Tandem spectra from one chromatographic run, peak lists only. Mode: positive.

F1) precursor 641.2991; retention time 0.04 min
<pre>
• 150.8118 — 4
• 249.2722 — 5
• 267.2215 — 58
• 283.9625 — 4
• 339.9595 — 29
• 342.3161 — 4
• 606.4895 — 5
• 621.9874 — 5
• 623.1564 — 12
• 624.2726 — 100
</pre>

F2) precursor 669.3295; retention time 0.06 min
<pre>
• 151.1859 — 2
• 165.0710 — 3
• 277.3247 — 8
• 281.1923 — 2
• 295.2236 — 69
• 339.9111 — 27
• 484.5604 — 4
• 649.5993 — 3
• 650.6066 — 5
• 652.1938 — 100
</pre>

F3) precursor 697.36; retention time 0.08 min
<pre>
• 300.9374 — 5
• 305.1765 — 15
• 322.0408 — 5
• 323.3160 — 100
• 339.9843 — 24
• 512.7566 — 5
• 645.4510 — 4
• 678.2158 — 8
• 679.4313 — 20
• 680.3539 — 88
</pre>

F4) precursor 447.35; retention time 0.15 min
<pre>
• 85.0160 — 21
• 99.0432 — 22
• 141.0826 — 84
• 148.9481 — 8
• 289.0494 — 100
• 307.1515 — 34
• 402.2657 — 4
• 429.1933 — 8
• 430.1904 — 9
• 431.0264 — 16
</pre>

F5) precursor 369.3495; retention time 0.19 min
<pre>
• 147.1826 — 28
• 203.1584 — 46
• 205.1716 — 45
• 233.2141 — 33
• 243.2845 — 49
• 259.2065 — 44
• 287.2521 — 66
• 333.1373 — 35
• 351.2660 — 100
• 352.2819 — 60
</pre>

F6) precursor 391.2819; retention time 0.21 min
<pre>
• 71.0857 — 12
• 113.0519 — 34
• 149.0054 — 100
• 167.0751 — 21
• 261.1329 — 17
• 279.1374 — 85
• 307.0175 — 4
• 346.0600 — 9
• 373.3668 — 24
• 374.2260 — 13
</pre>

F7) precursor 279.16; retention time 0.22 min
<pre>
• 129.0134 — 9
• 146.1786 — 10
• 149.0227 — 100
• 158.1057 — 10
• 218.2068 — 11
• 260.8606 — 11
• 261.1447 — 9
• 261.2205 — 12
• 266.2124 — 9
• 279.1567 — 56
</pre>

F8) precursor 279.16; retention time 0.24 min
<pre>
• 109.0825 — 4
• 148.9983 — 32
• 167.0411 — 4
• 204.2572 — 8
• 205.0693 — 100
• 219.1412 — 6
• 221.1994 — 5
• 243.2352 — 9
• 261.1301 — 29
• 262.1527 — 4
</pre>

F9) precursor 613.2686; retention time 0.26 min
<pre>
• 239.1542 — 63
• 340.1418 — 15
• 355.1081 — 7
• 356.1606 — 14
• 357.1497 — 29
• 358.1284 — 24
• 483.2856 — 8
• 515.0386 — 9
• 595.3466 — 38
• 596.2384 — 100
</pre>

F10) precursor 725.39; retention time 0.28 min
<pre>
• 312.8691 — 10
• 333.2982 — 20
• 339.9329 — 23
• 351.2659 — 100
• 539.2833 — 13
• 540.5428 — 14
• 638.8629 — 9
• 680.6991 — 15
• 706.9569 — 10
• 708.3143 — 34
</pre>

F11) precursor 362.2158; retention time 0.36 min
<pre>
• 97.0967 — 28
• 99.0952 — 35
• 141.0970 — 27
• 232.1462 — 34
• 281.0745 — 27
• 299.1906 — 100
• 316.0225 — 25
• 317.2484 — 86
• 344.3094 — 63
• 345.1817 — 82
</pre>

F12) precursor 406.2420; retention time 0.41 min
<pre>
• 113.0452 — 32
• 123.0349 — 35
• 157.1348 — 30
• 276.1783 — 88
• 325.2299 — 40
• 343.1460 — 100
• 361.1875 — 85
• 371.1664 — 42
• 388.3647 — 59
• 389.2278 — 82
</pre>

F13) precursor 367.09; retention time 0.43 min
<pre>
• 123.0514 — 3
• 187.1819 — 3
• 237.1602 — 3
• 307.1216 — 10
• 308.3275 — 9
• 309.0479 — 100
• 321.2014 — 5
• 331.3462 — 5
• 339.9234 — 43
• 349.2883 — 33
</pre>

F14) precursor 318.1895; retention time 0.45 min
<pre>
• 97.0893 — 10
• 99.0569 — 7
• 109.0778 — 8
• 113.1492 — 10
• 157.0404 — 23
• 171.0586 — 7
• 255.1661 — 12
• 273.1284 — 18
• 283.1136 — 8
• 301.0207 — 100
</pre>

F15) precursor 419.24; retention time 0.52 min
<pre>
• 275.1943 — 54
• 293.1858 — 24
• 308.9622 — 20
• 321.1796 — 21
• 356.4112 — 36
• 361.1585 — 29
• 374.2605 — 48
• 384.0270 — 44
• 401.1595 — 100
• 402.2663 — 39
</pre>

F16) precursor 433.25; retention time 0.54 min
<pre>
• 127.1079 — 53
• 141.0278 — 43
• 275.0536 — 48
• 289.2206 — 38
• 307.1332 — 44
• 320.8412 — 39
• 370.4177 — 30
• 388.1593 — 93
• 415.2284 — 64
• 416.2100 — 100
</pre>

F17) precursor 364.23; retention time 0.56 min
<pre>
• 99.1235 — 17
• 115.0710 — 17
• 169.1607 — 19
• 234.1779 — 19
• 251.0989 — 32
• 261.2227 — 17
• 319.7327 — 16
• 329.0822 — 16
• 346.0312 — 100
• 347.0627 — 46
</pre>

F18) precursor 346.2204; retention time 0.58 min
<pre>
• 99.1363 — 12
• 101.0749 — 8
• 207.0588 — 7
• 257.2947 — 9
• 283.2303 — 23
• 292.9456 — 9
• 301.1935 — 50
• 311.3055 — 19
• 328.2970 — 33
• 329.2062 — 100
</pre>

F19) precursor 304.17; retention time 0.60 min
<pre>
• 95.0874 — 11
• 99.0988 — 19
• 113.1372 — 9
• 199.1863 — 13
• 227.1813 — 10
• 241.0855 — 15
• 249.1325 — 9
• 259.1597 — 27
• 286.2998 — 15
• 287.1492 — 100
</pre>

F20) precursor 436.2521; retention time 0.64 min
<pre>
• 113.1301 — 14
• 115.1405 — 14
• 125.1523 — 13
• 165.1075 — 14
• 306.1897 — 23
• 307.2024 — 20
• 373.1553 — 29
• 391.4315 — 100
• 418.3102 — 50
• 419.1344 — 65
</pre>

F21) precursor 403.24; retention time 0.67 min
<pre>
• 304.9756 — 14
• 312.9688 — 15
• 331.1776 — 16
• 340.3995 — 28
• 343.1361 — 25
• 358.2635 — 34
• 359.1425 — 28
• 366.4347 — 15
• 385.0644 — 100
• 386.2084 — 46
</pre>

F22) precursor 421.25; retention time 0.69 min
<pre>
• 322.9753 — 19
• 357.2409 — 15
• 358.2755 — 14
• 360.7104 — 15
• 361.4160 — 15
• 363.2480 — 21
• 376.1900 — 100
• 385.3728 — 15
• 403.0540 — 74
• 404.1426 — 67
</pre>

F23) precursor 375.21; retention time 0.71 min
<pre>
• 270.1929 — 26
• 274.9835 — 15
• 293.3049 — 19
• 302.2163 — 20
• 312.2268 — 36
• 322.0558 — 18
• 330.1458 — 20
• 331.3932 — 15
• 357.0690 — 100
• 358.0857 — 64
</pre>

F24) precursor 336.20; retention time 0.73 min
<pre>
• 123.1325 — 46
• 142.9808 — 32
• 221.1072 — 30
• 250.1248 — 32
• 291.1274 — 45
• 292.1624 — 32
• 295.0290 — 40
• 301.2585 — 32
• 318.1565 — 100
• 319.2426 — 75
</pre>

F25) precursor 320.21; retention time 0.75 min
<pre>
• 99.1341 — 31
• 115.1565 — 12
• 159.1313 — 15
• 173.2047 — 12
• 257.1795 — 17
• 275.1048 — 46
• 278.9582 — 20
• 285.3049 — 27
• 302.3691 — 48
• 303.1771 — 100
</pre>

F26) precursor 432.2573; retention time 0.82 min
<pre>
• 111.1504 — 14
• 123.0634 — 9
• 157.0886 — 7
• 320.9582 — 8
• 323.0386 — 8
• 329.0017 — 7
• 369.2571 — 18
• 387.0966 — 35
• 397.2445 — 18
• 415.1868 — 100
</pre>

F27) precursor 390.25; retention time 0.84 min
<pre>
• 169.0828 — 21
• 260.2726 — 29
• 306.2543 — 16
• 313.2111 — 18
• 327.2943 — 73
• 345.1847 — 45
• 347.1296 — 15
• 355.2014 — 25
• 372.1744 — 36
• 373.1371 — 100
</pre>

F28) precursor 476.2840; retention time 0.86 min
<pre>
• 346.2885 — 31
• 396.2776 — 32
• 414.1283 — 58
• 416.7798 — 100
• 418.9209 — 33
• 420.2054 — 36
• 432.8405 — 44
• 442.3617 — 31
• 458.7575 — 77
• 460.3753 — 92
</pre>

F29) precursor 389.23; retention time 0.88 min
<pre>
• 169.1342 — 14
• 179.2027 — 15
• 247.2897 — 15
• 273.2194 — 15
• 326.1526 — 21
• 329.1524 — 30
• 344.2157 — 42
• 353.3718 — 24
• 371.3470 — 72
• 372.2561 — 100
</pre>

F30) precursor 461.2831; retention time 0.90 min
<pre>
• 85.1095 — 34
• 289.2404 — 20
• 303.1367 — 27
• 341.1163 — 21
• 363.0203 — 29
• 416.2469 — 30
• 417.1618 — 24
• 425.0609 — 20
• 443.0959 — 100
• 444.1239 — 61
</pre>

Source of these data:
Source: Homo sapiens
Instrument: LTQ Orbitrap Velos
Method: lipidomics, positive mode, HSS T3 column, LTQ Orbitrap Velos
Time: 12 h
Treatment: icMERS-CoV infection
Material: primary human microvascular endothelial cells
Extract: MPLEx chloroform phase (lipids)
Project: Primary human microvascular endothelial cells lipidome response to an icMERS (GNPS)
